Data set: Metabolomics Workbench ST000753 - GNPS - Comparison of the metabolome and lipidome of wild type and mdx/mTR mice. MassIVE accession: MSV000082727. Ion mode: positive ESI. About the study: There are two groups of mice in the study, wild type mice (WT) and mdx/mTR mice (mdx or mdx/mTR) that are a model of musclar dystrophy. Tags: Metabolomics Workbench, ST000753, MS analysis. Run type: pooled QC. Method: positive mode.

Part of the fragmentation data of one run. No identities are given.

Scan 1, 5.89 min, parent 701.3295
184.0742, 100%;
166.0628, 3%

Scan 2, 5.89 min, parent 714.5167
714.5172, 100%;
573.4892, 51%;
703.5754, 47%;
184.0728, 14%;
666.4750, 11%;
542.4808, 3%;
599.5087, 2%;
542.4948, 2%;
306.2775, 1%;
542.5172, 1%;
703.5117, 1%;
697.4750, 1%;
363.1702, 1%

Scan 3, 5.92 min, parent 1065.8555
703.5770, 100%;
1065.8408, 90%;
725.5516, 44%;
725.5894, 15%;
184.0720, 7%;
725.5222, 7%;
542.5029, 6%;
666.4863, 5%;
703.6184, 5%;
184.0655, 4%;
806.5693, 3%;
781.5532, 3%;
726.5748, 2%;
704.5584, 2%;
627.5076, 1%

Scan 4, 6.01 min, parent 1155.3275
1155.3179, 100%;
725.5573, 17%;
804.5539, 13%;
751.5667, 10%;
752.5651, 4%;
778.5387, 4%;
726.5661, 4%;
802.5371, 3%;
805.5486, 2%;
745.4763, 2%;
828.5402, 2%;
803.5352, 2%;
779.5376, 2%;
666.4932, 2%;
726.5396, 2%;
766.5358, 1%;
799.5624, 1%;
728.5190, 1%

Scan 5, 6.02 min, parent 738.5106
738.5177, 100%;
597.4814, 64%;
725.5526, 27%;
692.4962, 7%;
666.4841, 6%;
542.4880, 5%;
568.5094, 4%;
313.2742, 3%;
679.4811, 2%;
184.0729, 2%;
533.5035, 1%;
679.4532, 1%;
610.4216, 1%;
580.5521, 1%

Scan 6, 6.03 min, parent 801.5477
219.1724, 100%;
184.0708, 33%;
784.5303, 19%;
742.5105, 8%;
502.3196, 7%;
742.5354, 6%;
618.5243, 6%;
203.1510, 5%;
798.5565, 4%;
661.4339, 3%;
500.3018, 3%;
741.4944, 2%;
728.4694, 2%;
444.2312, 2%;
443.2654, 2%;
599.5162, 2%;
185.0710, 2%

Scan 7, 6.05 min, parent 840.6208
782.5689, 100%;
840.6209, 25%;
184.0729, 10%

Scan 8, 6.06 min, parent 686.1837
686.1832, 100%;
355.0705, 67%;
371.1011, 42%;
281.0507, 26%;
429.0891, 16%;
223.0631, 12%;
297.0827, 11%;
266.9999, 5%;
373.0825, 5%;
341.0177, 5%;
207.0315, 5%;
669.1509, 4%;
447.1021, 3%;
265.0181, 1%;
391.2781, 1%;
225.0389, 1%

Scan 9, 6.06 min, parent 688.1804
688.1801, 100%;
357.0690, 26%;
355.0704, 21%;
373.0995, 18%;
356.0719, 14%;
371.1023, 13%;
281.0511, 10%;
283.0486, 8%;
372.1034, 7%;
431.0881, 7%;
223.0630, 6%;
282.0492, 5%;
297.0822, 4%;
299.0813, 4%;
429.0932, 3%;
225.0599, 3%;
266.9998, 3%;
430.0906, 2%

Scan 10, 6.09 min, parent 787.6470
729.5880, 100%;
184.0728, 26%;
727.5781, 6%;
185.0760, 2%;
604.5323, 2%;
728.4882, 1%;
550.3197, 1%;
668.4979, 1%;
770.5591, 1%

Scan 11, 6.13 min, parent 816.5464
807.5721, 100%;
808.5787, 95%;
758.5692, 93%;
184.0729, 59%;
806.5689, 54%;
809.5831, 52%;
804.5477, 27%;
733.5565, 9%;
757.4756, 9%;
633.4822, 8%;
769.4788, 6%;
185.0769, 5%;
355.0662, 3%;
645.4725, 3%;
745.4804, 3%;
631.5594, 2%;
782.5872, 2%;
732.5549, 2%

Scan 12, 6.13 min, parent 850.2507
850.2515, 100%;
355.0703, 51%;
371.1018, 42%;
445.1208, 26%;
815.2137, 23%;
429.0897, 21%;
341.0181, 13%;
281.0511, 12%;
503.1092, 8%;
519.1371, 6%;
266.9989, 5%;
297.0827, 5%;
223.0635, 5%;
577.1251, 4%;
415.0389, 2%;
221.0839, 2%;
389.1117, 2%;
463.1292, 2%

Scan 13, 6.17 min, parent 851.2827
355.0685, 100%;
356.0687, 77%;
371.1018, 74%;
816.2158, 73%;
372.1007, 70%;
446.1203, 42%;
445.1163, 41%;
430.0881, 35%;
429.0889, 33%;
281.0518, 29%;
341.0154, 23%;
342.0192, 17%;
504.1102, 16%;
282.0508, 16%;
266.9971, 12%;
503.1062, 12%;
297.0822, 12%;
806.5746, 12%

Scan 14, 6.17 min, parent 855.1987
855.1999, 100%;
357.0648, 31%;
820.2124, 25%;
374.1033, 22%;
805.5583, 22%;
829.5463, 20%;
372.1003, 20%;
373.1030, 18%;
359.0742, 17%;
356.0740, 17%;
358.0756, 15%;
448.1125, 15%;
672.5262, 10%;
355.0742, 10%;
432.0780, 10%;
345.0161, 10%;
796.4902, 10%;
375.1026, 9%

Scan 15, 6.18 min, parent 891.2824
891.2747, 100%;
833.5797, 48%;
832.5764, 21%;
806.5630, 15%;
807.5684, 12%;
831.5177, 8%;
820.5767, 8%;
808.5953, 8%;
59.0640, 8%;
86.0981, 6%;
184.0747, 5%;
806.5996, 3%;
808.5509, 2%;
806.5321, 1%

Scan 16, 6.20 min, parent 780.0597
759.5720, 100%;
184.0737, 53%;
758.5720, 52%;
760.5752, 45%;
597.4835, 16%;
721.4859, 8%;
721.4545, 7%;
780.0494, 7%;
755.5491, 7%;
721.5116, 6%;
754.5461, 5%;
575.5034, 3%;
185.0745, 3%;
733.5627, 3%;
758.6290, 3%;
760.6259, 3%;
754.5262, 2%;
186.0761, 2%

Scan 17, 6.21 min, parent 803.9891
783.5742, 100%;
782.5677, 93%;
184.0734, 85%;
745.4745, 24%;
784.5720, 21%;
621.4810, 17%;
185.0761, 10%;
784.6083, 6%;
758.5576, 6%;
758.5928, 4%;
599.4953, 3%;
125.0010, 3%;
478.3283, 2%;
621.5156, 2%;
781.0654, 2%;
745.5192, 2%;
86.1005, 1%

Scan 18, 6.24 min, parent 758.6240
184.0726, 100%;
756.1514, 23%;
124.9998, 11%;
496.3398, 10%;
184.8570, 9%;
185.0656, 8%;
185.1684, 6%;
184.9648, 6%;
86.0977, 5%;
502.3292, 4%;
575.5029, 4%;
478.3282, 3%;
166.0627, 2%

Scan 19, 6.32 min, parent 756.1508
184.0727, 100%;
124.9993, 7%;
185.0778, 5%;
86.0978, 2%

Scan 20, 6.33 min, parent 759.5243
184.0725, 100%;
185.0750, 38%;
757.1511, 18%;
124.9999, 11%;
184.9616, 6%;
497.3430, 5%;
86.0976, 5%;
184.8562, 4%;
496.3394, 4%;
576.5049, 3%;
503.3308, 2%;
166.0629, 2%

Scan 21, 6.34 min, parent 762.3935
184.0733, 100%;
186.0776, 50%;
185.0762, 47%;
187.0805, 11%;
759.5728, 7%;
579.5312, 5%;
760.1462, 4%

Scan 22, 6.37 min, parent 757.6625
184.0729, 100%;
185.0767, 9%;
756.1449, 8%;
124.9998, 2%;
496.3404, 2%

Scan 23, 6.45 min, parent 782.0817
184.0723, 100%;
758.5686, 5%;
722.4924, 4%;
598.4894, 4%;
125.0003, 3%;
760.5701, 3%;
759.5693, 3%

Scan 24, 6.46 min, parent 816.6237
758.5692, 100%;
184.0725, 16%;
675.5338, 3%

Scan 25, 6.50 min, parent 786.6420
184.0724, 100%;
185.0756, 56%;
186.0772, 30%;
784.0784, 13%;
124.9999, 6%;
86.0976, 2%

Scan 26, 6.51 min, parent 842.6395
784.5851, 100%;
842.6378, 21%;
184.0729, 10%

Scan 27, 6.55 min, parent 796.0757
784.5850, 100%;
785.5906, 90%;
184.0725, 74%;
796.0767, 31%;
747.4937, 14%;
623.5016, 11%;
748.5004, 10%;
624.5044, 7%;
766.5679, 4%;
185.0771, 4%;
794.0397, 2%;
146.9825, 2%;
602.5219, 2%;
766.5941, 2%;
601.5374, 2%;
601.5121, 2%;
782.5516, 2%;
736.4906, 2%

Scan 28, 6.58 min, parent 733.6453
184.0732, 100%;
185.0762, 35%;
186.0777, 14%;
715.6015, 6%;
731.2703, 3%;
124.9995, 2%

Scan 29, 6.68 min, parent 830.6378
772.5825, 100%;
184.0717, 14%;
647.4989, 7%;
771.4902, 6%;
743.5771, 2%

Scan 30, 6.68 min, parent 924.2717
924.2673, 100%;
371.1003, 35%;
355.0697, 35%;
429.0879, 31%;
889.2305, 22%;
445.1191, 22%;
341.0180, 11%;
281.0505, 8%;
519.1369, 5%;
503.1054, 5%;
266.9984, 4%;
223.0614, 3%;
297.0813, 3%;
651.1434, 2%;
221.0843, 2%;
415.0339, 2%;
577.1262, 1%;
667.1725, 1%

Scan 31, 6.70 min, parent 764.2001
184.0724, 100%;
579.5312, 93%;
764.1912, 88%;
185.0748, 43%;
760.5842, 42%;
186.0757, 33%;
373.0998, 19%;
357.0691, 16%;
705.4799, 15%;
761.5881, 10%;
623.4962, 8%;
358.0632, 7%;
187.0814, 7%;
447.1288, 6%;
356.0688, 6%;
372.1000, 6%;
431.0840, 6%;
283.0492, 6%

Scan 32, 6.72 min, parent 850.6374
792.5868, 100%;
184.0733, 21%;
763.5930, 13%;
762.5940, 8%;
763.6312, 7%;
782.6173, 5%;
790.4846, 3%;
782.5579, 3%;
577.5087, 2%;
761.5992, 2%;
791.4846, 2%;
763.5601, 2%;
186.0785, 2%;
594.2689, 1%;
551.5244, 1%;
185.0762, 1%;
445.1314, 1%;
762.6483, 1%

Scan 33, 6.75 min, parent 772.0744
760.5823, 100%;
761.5873, 86%;
184.0730, 55%;
772.0698, 29%;
723.4896, 15%;
724.4953, 11%;
599.5026, 9%;
600.5032, 7%;
185.0765, 4%;
577.5175, 3%;
146.9806, 2%;
478.3372, 2%;
504.3385, 2%;
124.9988, 2%;
505.3459, 1%;
762.6007, 1%;
578.5327, 1%

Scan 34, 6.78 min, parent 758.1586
184.0733, 100%;
185.0760, 3%;
124.9992, 2%

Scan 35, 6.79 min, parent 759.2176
184.0731, 100%;
185.0756, 12%;
124.9993, 3%

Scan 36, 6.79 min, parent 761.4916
184.0727, 100%;
185.0754, 41%;
759.1609, 15%;
125.0001, 9%;
497.3441, 4%;
184.9620, 4%;
86.0977, 4%;
496.3401, 3%;
578.5227, 3%

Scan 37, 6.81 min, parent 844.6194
844.6252, 100%;
786.6002, 94%;
184.0729, 17%;
761.5868, 9%

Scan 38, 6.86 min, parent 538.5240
520.5082, 100%;
264.2683, 44%;
283.0482, 18%;
505.1104, 16%;
538.5305, 15%;
281.0469, 13%;
236.2368, 12%;
417.0413, 9%;
521.1438, 8%;
502.4947, 7%;
282.0528, 7%;
343.0220, 6%;
328.9649, 5%;
147.0669, 4%;
252.2671, 4%;
282.2785, 4%;
502.5258, 3%;
341.0186, 3%

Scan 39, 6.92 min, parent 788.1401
184.0731, 100%;
185.0764, 23%;
124.9999, 6%;
785.0886, 3%;
86.0978, 2%;
186.0769, 1%;
166.0633, 1%;
525.3759, 1%

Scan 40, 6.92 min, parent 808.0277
787.5991, 100%;
786.5981, 59%;
184.0715, 43%;
788.6008, 39%;
749.5109, 22%;
625.5120, 21%;
786.6378, 5%;
603.5359, 5%;
185.0768, 4%;
125.0045, 2%;
651.5524, 2%;
146.9799, 2%;
624.4867, 1%;
506.3705, 1%;
760.6028, 1%

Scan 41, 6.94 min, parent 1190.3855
808.5775, 100%;
786.5981, 68%;
1190.3853, 44%;
749.5024, 7%;
809.5833, 5%;
184.0718, 4%;
787.5897, 2%;
810.6024, 2%;
625.4949, 2%;
787.6243, 2%;
625.5422, 1%;
603.5137, 1%

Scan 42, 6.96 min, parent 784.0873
184.0731, 100%;
185.0761, 6%;
124.9991, 3%;
781.5559, 3%;
762.5865, 2%;
780.5521, 2%

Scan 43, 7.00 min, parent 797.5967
184.0728, 100%;
786.5989, 71%;
185.0757, 10%;
749.5093, 9%;
625.5142, 7%;
656.5573, 4%;
795.0792, 3%

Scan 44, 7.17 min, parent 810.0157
184.0726, 100%;
626.5217, 6%;
750.5200, 6%;
807.6401, 3%;
124.9992, 3%;
786.6146, 2%;
808.0032, 2%;
785.6554, 2%;
791.6646, 2%;
785.5914, 2%;
185.0752, 2%;
782.6077, 1%

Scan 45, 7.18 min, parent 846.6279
846.6357, 100%;
788.6097, 14%;
184.0725, 12%;
787.6003, 1%;
787.5353, 1%;
663.5327, 1%;
834.6058, 1%;
812.6152, 1%

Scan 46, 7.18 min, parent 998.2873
998.2887, 100%;
371.1017, 25%;
355.0703, 21%;
429.0890, 18%;
445.1198, 17%;
963.2523, 16%;
503.1075, 9%;
281.0506, 7%;
341.0179, 7%;
519.1398, 3%;
266.9989, 2%;
223.0634, 2%;
297.0825, 2%;
415.0366, 1%;
221.0836, 1%;
725.1575, 1%;
947.2216, 1%;
593.1584, 1%

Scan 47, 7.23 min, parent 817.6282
759.6335, 100%;
184.0726, 53%;
758.5137, 15%;
465.3421, 6%;
799.6754, 5%;
634.5261, 2%;
757.5119, 2%;
186.0802, 1%;
185.0774, 1%

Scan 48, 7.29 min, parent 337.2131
59.0634, 100%;
337.2098, 69%;
263.2314, 2%

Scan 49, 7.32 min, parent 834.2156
834.2172, 100%;
371.0998, 23%;
355.0710, 22%;
445.1233, 8%;
429.0875, 7%;
774.5803, 6%;
281.0492, 5%;
184.0742, 4%;
650.5788, 4%;
266.9975, 4%;
775.5752, 3%;
341.0144, 3%;
775.5193, 3%;
651.5712, 3%;
223.0634, 3%;
297.0822, 3%;
775.6071, 3%;
447.1031, 2%

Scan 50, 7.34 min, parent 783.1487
184.0723, 100%;
185.0753, 9%;
723.5576, 6%;
599.5483, 6%;
599.4878, 5%;
780.5630, 4%;
724.5123, 4%;
724.5704, 4%;
602.5933, 4%;
600.4991, 4%;
762.5917, 2%

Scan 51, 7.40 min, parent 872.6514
872.6537, 100%;
814.6284, 22%;
184.0728, 10%;
789.6199, 3%;
785.6496, 1%;
813.6163, 1%;
219.1756, 1%

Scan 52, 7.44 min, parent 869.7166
811.6631, 100%;
869.7096, 18%;
811.5978, 15%;
184.0713, 15%;
810.5556, 2%;
810.6144, 1%

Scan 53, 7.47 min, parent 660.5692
625.5211, 100%;
643.5273, 87%;
337.2753, 24%;
339.2900, 17%;
363.2890, 16%;
361.2756, 5%;
289.2560, 4%;
287.2392, 3%;
311.2594, 2%;
389.2992, 2%;
365.3041, 2%;
315.2711, 2%;
271.2448, 2%;
547.4350, 1%;
263.2339, 1%;
313.2625, 1%;
121.1015, 1%;
203.1773, 1%

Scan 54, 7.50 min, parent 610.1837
610.1832, 100%;
355.0699, 45%;
575.5034, 21%;
339.2865, 9%;
281.0508, 9%;
266.9980, 8%;
221.0837, 8%;
311.2577, 7%;
400.9856, 5%;
313.2737, 4%;
337.2745, 3%;
415.0358, 3%;
577.1298, 3%;
593.5074, 2%;
489.0570, 2%;
371.1046, 2%;
147.0635, 2%;
326.9658, 2%

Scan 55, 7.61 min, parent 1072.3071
1072.3063, 100%;
371.1003, 17%;
355.0698, 17%;
1037.2709, 14%;
445.1204, 13%;
429.0864, 12%;
503.1075, 6%;
281.0503, 5%;
341.0172, 5%;
519.1382, 2%;
577.1229, 2%;
266.9989, 1%;
1021.2427, 1%;
297.0822, 1%;
221.0831, 1%;
415.0343, 1%;
664.4564, 1%;
223.0619, 1%

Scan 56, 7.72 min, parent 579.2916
301.1419, 100%;
579.2831, 14%

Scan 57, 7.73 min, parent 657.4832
592.3675, 100%;
309.0459, 48%;
310.0584, 30%;
281.0195, 6%

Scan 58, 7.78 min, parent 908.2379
908.2374, 100%;
371.0997, 19%;
355.0698, 17%;
445.1196, 12%;
429.0907, 8%;
341.0180, 5%;
281.0507, 4%;
519.1373, 2%;
266.9991, 2%;
297.0827, 2%;
503.1033, 1%;
223.0635, 1%;
521.1117, 1%;
447.0988, 1%

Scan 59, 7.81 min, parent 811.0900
751.5796, 100%;
627.5861, 68%;
792.6733, 26%;
184.0721, 18%;
630.6078, 12%;
626.5810, 10%;
750.5677, 8%;
793.6719, 5%;
752.5789, 5%;
264.2640, 5%;
628.6014, 4%;
786.6041, 4%;
808.5632, 3%;
750.5996, 3%;
146.9809, 3%;
808.0821, 3%

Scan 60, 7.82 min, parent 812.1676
184.0725, 100%;
810.6525, 77%;
809.6480, 73%;
812.1575, 67%;
788.6741, 53%;
787.6588, 41%;
752.5777, 21%;
751.5836, 20%;
776.5972, 19%;
628.5969, 15%;
787.6911, 14%;
777.6052, 14%;
750.5579, 13%;
626.5814, 10%;
627.5904, 10%;
793.6816, 9%;
652.6083, 8%;
185.0765, 6%
